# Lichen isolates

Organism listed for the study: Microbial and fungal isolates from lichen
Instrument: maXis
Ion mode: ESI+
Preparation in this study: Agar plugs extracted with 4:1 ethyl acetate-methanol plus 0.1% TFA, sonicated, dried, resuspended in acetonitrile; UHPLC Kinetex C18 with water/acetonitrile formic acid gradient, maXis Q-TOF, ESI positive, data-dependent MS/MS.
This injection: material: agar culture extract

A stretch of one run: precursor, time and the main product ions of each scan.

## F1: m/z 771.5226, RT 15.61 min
    204.0877 1000
    126.0624 312
    205.0950 242
    292.2300 242
    430.9066 242
    704.6100 238
    138.0566 233
    238.1126 223
    388.3904 223
    657.4059 213
    226.9545 208
    362.9195 208
    463.2489 208
    138.0800 198
    632.9446 198
    704.0237 188
    184.0726 183
    583.3732 183
    619.7948 178
    657.1253 178
    455.1288 173
    767.5146 163
    186.0722 158

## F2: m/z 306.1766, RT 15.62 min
    149.0242 1000
    160.1241 479
    263.8775 463
    196.0478 397
    94.1209 364
    240.1222 364
    178.1535 331
    284.8770 322
    304.2870 306
    286.6871 298

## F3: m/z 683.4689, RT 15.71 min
    598.3325 1000
    232.0892 771
    625.0295 729
    539.6871 714
    420.3380 700
    527.1111 700
    563.7280 686
    325.1121 671
    367.3813 671
    562.2924 657
    171.0603 643
    373.2141 628
    405.2278 628
    537.4515 628
    681.8750 628
    283.2172 615
    476.3333 615
    660.3499 615
    552.1587 600
    284.2229 586
    420.1340 586
    644.3126 586
    628.9565 571
    633.4968 571
    602.2383 557
    217.1033 543
    329.2231 543
    419.1800 543
    618.1818 543
    627.9586 543
    630.9096 543
    179.0821 528
    406.2220 528
    547.4622 514
    553.8529 514
    627.0762 514

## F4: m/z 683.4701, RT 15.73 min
    226.9541 1000
    508.3419 852
    378.8996 770
    169.0813 703
    653.4034 703
    652.4473 689
    49.9001 676
    184.1029 676
    382.0247 662
    614.7878 635
    283.2310 622
    560.7981 608
    681.1901 595
    200.1015 541
    487.1409 541
    401.3315 527
    265.1408 514
    430.0277 500
    287.1465 486
    385.7917 486
    639.0753 486
    204.0482 473
    244.1242 473
    597.3317 459
    271.1564 446
    679.4312 405

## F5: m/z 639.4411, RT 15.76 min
    553.3043 1000
    155.0453 872
    348.3953 857
    636.8774 857
    271.9043 772
    239.9346 714
    502.8724 714
    637.0954 714
    327.1247 700
    554.2744 657
    357.0370 643
    110.9006 629
    311.2472 629
    591.2216 586
    155.0689 571
    156.0829 571
    554.3588 571
    573.6520 571
    637.3295 571
    374.8730 557
    446.4839 543
    619.3451 543
    274.1372 514
    346.2625 514
    215.0875 500
    501.2447 500
    609.4688 500
    375.2056 472

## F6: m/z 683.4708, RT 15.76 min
    632.7204 1000
    606.0000 961
    315.1664 863
    128.9472 804
    547.5011 804
    547.4667 765
    601.5497 765
    200.0927 745
    426.1151 725
    651.0641 725
    635.2109 706
    680.4882 706
    394.0084 686
    548.8245 686
    679.4576 608

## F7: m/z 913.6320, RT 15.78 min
    358.2679 1000
    825.2302 757
    550.1776 743
    598.3450 657
    415.2977 643
    638.5513 643
    395.2816 629
    226.9379 600
    362.9291 600
    694.5519 557
    304.9755 529
    384.7755 529
    713.0632 529
    889.9780 529
    898.1368 529

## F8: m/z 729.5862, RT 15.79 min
    413.2867 1000
    395.2793 426
    145.0459 417
    414.2906 214
    387.2743 211
    137.1348 195
    251.2392 167
    388.2762 152
    299.2632 140
    317.2664 112
    369.2600 109
    396.2837 108
    549.4872 100
    302.7482 97
    145.0680 94
    727.4696 94
    233.2263 87
    234.2290 85
    377.2661 82
    319.2677 81
    151.1466 78
    300.2910 78
    99.0399 76
    123.1153 76
    455.3268 76
    111.1208 73
    97.1005 71
    297.2431 71
    415.3016 71
    370.3284 70
    97.0279 68
    127.0387 68
    152.1496 68
    330.9733 68
    175.1436 67
    252.8832 67

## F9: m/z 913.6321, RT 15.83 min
    226.9545 1000
    902.4245 968
    911.6656 807
    331.2486 742
    425.1299 742
    260.8800 677
    683.6486 677
    302.9595 661
    413.3127 661
    597.3211 661
    877.0817 629
    598.3570 613
    777.1432 597
    545.2776 581
    649.9731 581
    861.1168 581

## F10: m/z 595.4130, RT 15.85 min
    200.0953 1000
    294.2341 741
    184.1020 706
    496.8513 671
    155.0773 659
    189.0719 624
    325.2607 624
    270.0528 612
    229.1089 600
    509.2735 600
    561.9753 600
    542.2646 588
    311.0070 576
    575.3590 576
    243.1158 565
    453.7882 553
    465.4235 553
    518.9673 553
    125.9587 541
    214.1105 541
    502.2159 541
    592.3828 541
    227.1340 529
    331.1745 529
    252.8733 518
    302.1570 518
    488.5549 518
    536.4315 518
    171.0585 506
    303.1495 506
    347.1737 506
    523.2897 506
    215.0872 494
    245.0853 494
    301.1379 494
    395.9380 494

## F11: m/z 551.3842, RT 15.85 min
    466.2588 1000
    171.0637 900
    112.0457 771
    155.1120 714
    162.9039 714
    465.2443 714
    299.2498 686
    88.9742 671
    123.1225 671
    277.1404 671
    491.7141 671
    521.9459 671
    303.1530 643
    128.9606 629
    141.0851 629
    361.2382 629
    523.7799 629
    425.8804 614
    549.5653 614
    320.2173 600
    541.5604 585
    272.1534 571
    454.0760 571
    539.4689 571
    533.3981 557
    549.4720 557
    287.1322 543
    519.8474 543
    184.0970 528
    288.1651 528
    549.4300 528
    322.0220 514
    425.2176 514
    458.0932 514
    549.3497 500
    467.2451 400

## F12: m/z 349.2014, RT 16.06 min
    99.0694 1000
    223.2039 962
    303.8291 926
    337.6978 926
    291.9785 870
    301.2225 852
    283.2000 833
    326.3724 815
    307.2523 796
    214.2737 759
    216.0574 759
    347.2554 741
    242.7727 704
    252.2850 704
    266.0710 704
    180.8815 685
    194.1071 666
    290.3077 666
    119.8540 648

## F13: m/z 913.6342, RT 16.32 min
    597.0851 1000
    128.0404 705
    751.5385 680
    395.1670 654
    226.9472 628
    621.4722 577
    800.6995 552
    441.1467 539
    323.0735 500
    439.1425 487
    514.2097 487
    337.2414 475
    480.4340 475
    910.7842 475
    714.7491 462
    745.2531 462
    341.2628 449
    598.0861 359

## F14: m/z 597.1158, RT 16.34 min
    217.0796 1000
    595.3850 970
    558.3250 894
    441.2547 849
    486.2571 818
    595.5650 788
    493.3177 758
    566.2299 758
    173.0819 743
    406.3379 743
    429.3583 743
    347.9977 727
    347.8826 712
    562.1596 667
    594.4435 667
    310.2354 621
    320.8589 621
    333.2543 621
    217.1060 576
    297.2393 576
    329.1722 576
    382.3077 576
    226.9571 561
    313.2011 561
    340.3437 546
    360.2593 546
    438.0664 546
    492.7520 546
    579.4003 530
    595.5261 530
    298.2438 500

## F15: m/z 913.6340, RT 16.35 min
    597.0812 1000
    599.1207 819
    437.1796 579
    437.2296 554
    616.4949 530
    351.9592 518
    600.3588 518
    634.9145 506
    821.8536 506
    498.9254 482
    911.8102 482
    265.9607 470
    598.0884 470
    770.0786 470
    600.1345 458
    911.2302 458
    666.9529 446
    892.8826 446
    771.8746 434
    796.3171 434
    876.1906 422
    891.2241 422
    599.0887 410

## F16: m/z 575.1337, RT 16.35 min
    419.1009 1000
    573.4016 760
    420.1091 625
    387.0152 568
    302.1159 519
    317.0663 519
    267.0361 481
    304.1241 481
    377.8495 481
    167.0528 442
    406.0410 442
    168.1582 433
    130.1727 423
    218.1131 423
    460.1062 423
    233.0335 414
    300.0424 414
    341.0160 414
    538.6744 414
    195.0683 404
    405.0301 404
    481.0797 404
    499.0811 404
    226.0705 394
    388.0849 394
    481.0494 394
    215.0348 385
    343.0809 385
    345.0745 385
    368.9351 385
    441.1795 385
    306.9002 375
    349.1747 375
    457.7740 375
    555.2959 375
    226.9522 365

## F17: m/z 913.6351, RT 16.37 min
    597.0945 1000
    871.4064 829
    428.0843 743
    598.0905 743
    240.0049 686
    375.2614 643
    428.1337 643
    899.9902 600
    291.8897 585
    751.5176 585
    493.1181 571
    624.5453 571
    909.9229 571
    480.5460 543
    510.8424 543
    814.0828 543
    342.2846 528
    590.4703 514
    624.8587 514
    711.6111 514
    655.8858 500
    911.6046 400

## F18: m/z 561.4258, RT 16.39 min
    559.3885 1000
    358.9912 626
    390.7478 615
    559.8264 615
    291.2242 550
    271.0023 517
    360.8905 517
    557.7970 517
    558.2991 506
    470.0812 484
    525.8125 484
    345.1189 462
    393.1947 451
    184.0701 440
    404.4346 440
    420.8724 440
    515.3243 440
    275.7871 429
    340.1676 429
    247.1618 418
    302.9315 418
    495.4242 418
    508.8973 418
    158.9704 396
    558.8002 330

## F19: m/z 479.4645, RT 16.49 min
    461.4232 1000
    421.3593 462
    462.4345 439
    125.1107 425
    321.3165 367
    225.1379 330
    477.3210 299
    463.4195 249
    320.3138 231
    115.0594 217
    199.0888 217
    462.4788 213
    477.2666 213
    184.8973 204
    227.1612 190
    430.1877 186
    342.2263 181
    357.9738 181
    196.9771 172
    276.1641 172
    299.2811 172
    340.2410 172
    476.3372 172
    229.1965 167
    246.0711 167
    459.3980 167
    173.0793 163
    361.1779 163
    371.1635 163
    422.3510 163
    476.4241 163
    111.0410 158
    470.1071 158
    477.4354 149
    423.3631 145
    420.9443 113

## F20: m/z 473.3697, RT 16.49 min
    158.9635 1000
    301.0465 593
    326.1641 558
    203.9653 547
    356.3001 535
    264.8908 512
    143.9530 488
    427.3113 465
    215.8703 454
    299.3224 430
    283.2906 419
    401.3546 419
    265.9510 407
    335.2630 407
    471.3235 349

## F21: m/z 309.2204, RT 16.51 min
    284.2953 1000
    307.1573 685
    253.7478 371
    174.9934 303
    290.3113 286
    306.1617 264
    180.9620 258
    112.0563 253
    221.1461 253
    109.1033 247
    252.2220 247
    132.9853 236
    241.0116 236
    303.0286 230
    238.2081 225
    100.9304 219
    174.9329 219
    294.2683 214
    269.0794 208
    197.7852 202
    235.1921 202
    263.1510 197
    296.8519 197

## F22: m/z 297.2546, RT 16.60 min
    215.0760 1000
    295.1573 984
    226.9546 787
    281.0444 770
    159.9684 721
    295.2086 689
    249.1499 672
    222.2305 656
    231.0869 639
    261.1695 639
    281.2447 574

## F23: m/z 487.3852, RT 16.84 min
    357.3606 1000
    453.2860 797
    132.9900 768
    157.0791 696
    453.7847 696
    291.2142 652
    445.2736 652
    360.1274 623
    375.3626 623
    186.9872 609
    422.9617 609
    282.9426 551
    470.2887 551
    361.7533 522

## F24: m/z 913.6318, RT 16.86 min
    454.1790 1000
    226.9514 980
    652.6038 980
    446.8877 904
    400.2670 885
    446.9634 769
    774.7368 769
    809.4689 712
    886.7381 712
    223.9392 692
    495.9341 692
    736.8495 692
    736.4120 673
    909.6042 461

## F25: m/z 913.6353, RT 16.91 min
    226.9554 1000
    869.7861 699
    788.1210 651
    911.5191 614
    556.0883 542
    663.7540 542
    198.8808 530
    742.6841 530
    706.4445 506
    901.6633 494
    192.1189 482
    781.0022 482
    868.2255 482
    890.5640 482
    352.9005 470
    413.2551 470
    227.9655 458
    839.1569 458
    910.6379 458
    911.0403 458
    362.7906 446
    498.9028 446
    777.9239 446
    128.9560 434
    225.2213 434
    388.2649 434
    477.7755 434
    861.7107 434
    321.2509 422
    457.0074 422
    500.9631 422
    644.0436 422
    650.2101 422
    730.2934 422

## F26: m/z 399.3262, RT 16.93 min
    329.2456 1000
    135.1142 481
    231.1013 472
    172.1664 453
    390.9911 434
    211.1096 415
    207.0233 396
    279.3445 396
    333.2792 396
    381.3175 387
    289.0845 377
    381.2766 377
    147.0737 358
    172.8251 358
    311.9093 340
    332.2191 340
    359.2659 340
    397.3059 330

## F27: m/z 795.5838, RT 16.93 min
    498.8980 1000
    417.9330 845
    554.9012 845
    792.5631 845
    337.1454 810
    226.9514 707
    687.2889 707
    791.6053 690
    742.6072 672
    308.2470 655
    373.1439 655
    793.6747 655
    524.8777 638
    535.3206 621
    674.9269 604
    723.5961 604
    793.5137 517

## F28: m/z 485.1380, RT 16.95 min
    482.2899 1000
    325.2227 906
    264.1524 844
    316.2479 844
    327.3942 781
    423.4973 766
    414.4252 734
    187.1284 719
    272.3011 719
    282.0422 719
    483.3150 687
    411.0369 656
    432.1627 656
    470.1368 656
    482.7953 656
    386.9954 641
    355.8415 625
    477.4885 625
    264.8484 609
    324.2183 609
    464.4449 609
    445.3064 578
    483.2507 562
    231.1680 547
    316.3010 547
    343.6670 547

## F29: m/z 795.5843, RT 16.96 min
    226.9570 1000
    204.0873 728
    316.9987 543
    694.7551 543
    522.3232 531
    427.0187 506
    568.1111 506
    705.2548 506
    289.2370 494
    589.8528 494
    787.6574 494
    158.9677 481
    711.3992 469
    792.5861 469
    728.9924 457
    793.5220 457
    385.9351 445
    652.0029 445
    457.2798 432

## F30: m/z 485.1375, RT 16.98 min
    482.2859 1000
    359.2400 609
    420.2151 609
    153.0837 533
    348.9003 533
    359.1121 522
    441.2806 522
    284.1185 478
    337.0143 478
    360.3272 478
    482.4293 478
    284.2493 467
    420.4925 467
    311.1158 456
    419.9214 456
    483.3910 456
    476.1372 445
    482.8136 445
    161.1256 435
    198.9371 435
    342.1893 435
    300.7736 424
    301.1672 424
    469.4253 424
    438.0455 413
    301.8757 391
    471.3202 391
    282.9757 380
    396.4294 380

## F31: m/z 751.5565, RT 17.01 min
    672.3920 1000
    265.9673 979
    293.0033 918
    681.7136 918
    423.3668 898
    748.8372 898
    749.8668 898
    296.9959 877
    226.9543 837
    426.1602 837
    332.2706 796
    382.0862 796
    362.9276 776
    598.7607 755
    447.1611 714
    455.1932 714
    624.3228 714

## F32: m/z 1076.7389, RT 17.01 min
    1074.6766 1000
    707.4386 942
    708.4207 721
    963.6129 616
    1031.7117 604
    937.3240 569
    1008.2828 546
    1074.4784 546
    832.5059 535
    350.8141 511
    813.8062 511
    365.2517 465
    837.3143 465
    1074.9744 442
    413.2719 407
    485.0863 407
    646.6129 407
    1073.6631 372
    914.5688 349
    1072.6624 279

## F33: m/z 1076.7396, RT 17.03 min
    1074.6691 1000
    707.4123 967
    707.4462 763
    876.2914 645
    833.5156 602
    278.1090 516
    1032.0315 505
    226.9482 494
    787.6754 494
    200.9494 484
    360.9507 473
    686.2264 473
    943.6290 473
    362.9276 462
    425.8891 462
    423.1540 451
    835.5818 451
    902.9501 451
    270.9730 430
    1026.7698 430
    806.0635 419
    963.6465 419
    336.3317 408
    323.1841 398
    705.3933 387
    964.5915 387
    408.0973 376
    842.1127 376
    832.4955 312

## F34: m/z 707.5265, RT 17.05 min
    605.7734 1000
    261.3102 828
    705.4794 813
    569.6761 781
    420.8853 766
    347.2773 750
    301.1462 735
    559.2559 735
    705.8942 735
    357.2732 719
    430.9180 719
    693.5268 719
    699.4736 719
    688.6463 703
    619.9532 687
    158.9626 672
    344.1578 656
    347.7819 656
    226.9508 640
    651.1949 640
    679.7598 640
    313.2747 625
    561.7343 625
    642.2213 610
    370.2892 594
    490.0426 594
    598.3749 594
    667.7541 594
    299.2427 578
    456.3013 578
    620.8505 578
    705.6880 578
    233.2423 562
    262.1635 562
    371.1667 562
    637.3885 562

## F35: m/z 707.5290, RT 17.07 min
    165.1597 1000
    260.1791 983
    566.4661 896
    207.2125 880
    703.6647 862
    494.7062 845
    267.2278 828
    673.9039 828
    212.0651 810
    306.2308 810
    420.7820 810
    145.1060 776
    430.9429 776
    551.8022 776
    120.9633 759
    158.9652 759
    310.8840 759
    447.1225 741
    454.2842 741
    549.1639 724
    140.0044 707
    294.9445 707
    703.4957 707
    226.9629 689
    304.2697 689
    539.2191 689
    705.5613 689
    323.1263 672
    525.0923 672
    109.1032 655
    441.2919 655
    567.4897 655
    694.2881 655
    705.4661 655
    217.1146 638
    399.9159 638

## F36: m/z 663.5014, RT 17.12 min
    226.9546 1000
    374.2899 936
    661.4482 893
    456.8535 851
    512.7901 681
    618.7488 627
    558.7798 596
    499.0398 585
    556.2657 564
    265.9585 542
    632.2878 542
    551.6143 510
    576.9634 510
    310.3328 500
    411.2824 500
    530.6335 500
    273.1157 489
    319.2238 489
    293.2238 479
    448.5454 468
    640.7631 468
    640.9400 457
    644.7700 457
    302.2036 447
    499.4283 447
    430.9227 436
    560.2722 436
    658.2880 436
    583.2040 425
    622.2985 425
    643.2598 425
    311.2661 415
    358.0933 415
    423.4065 415
    513.7744 415
    320.8688 404

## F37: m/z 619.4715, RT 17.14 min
    616.4390 1000
    436.0349 714
    481.8989 698
    197.9190 682
    302.1759 682
    617.3798 666
    293.1318 650
    352.2272 650
    434.8762 650
    581.5422 635
    600.5718 619
    375.2957 571
    463.3981 571
    617.5018 571
    226.9482 555
    280.8997 555
    617.5702 412
    617.4280 381

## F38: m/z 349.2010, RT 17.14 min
    335.2943 1000
    107.0857 535
    123.1191 505
    331.7045 485
    275.1295 475
    221.1953 465
    238.9333 465
    317.2823 416
    310.1686 406
    292.8258 396
    207.8175 376
    264.8225 376
    304.2607 376
    321.1404 376
    209.1595 366
    304.8255 366
    320.6555 366
    151.1444 356
    254.3026 356
    291.1458 356
    292.1859 356
    323.9176 356
    347.1477 356

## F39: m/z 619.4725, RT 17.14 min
    616.4829 1000
    289.1930 776
    561.8384 710
    535.8093 592
    264.2398 566
    365.3045 553
    173.0791 526
    310.2773 526
    374.3100 513
    600.9047 513
    311.2421 487
    322.3542 487
    470.3224 487
    267.1921 474
    459.9352 474
    476.1934 474
    563.2828 474
    617.3873 395

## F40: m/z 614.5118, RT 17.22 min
    529.6953 1000
    58.9428 855
    274.1830 797
    301.7305 783
    560.7164 739
    236.0993 724
    154.0974 696
    204.2068 696
    409.2757 696
    476.0542 696
    215.1398 681
    261.2172 681
    605.8719 681
    597.4451 652
    598.4603 638
    117.0920 609
    589.4559 609
    481.2056 594
    273.1821 580
    444.1147 580
    509.0003 580
    597.4811 580
    436.3061 565
    534.2167 565
    583.4216 551
    410.1378 536
    290.1111 507
    414.8307 507
    599.4640 507
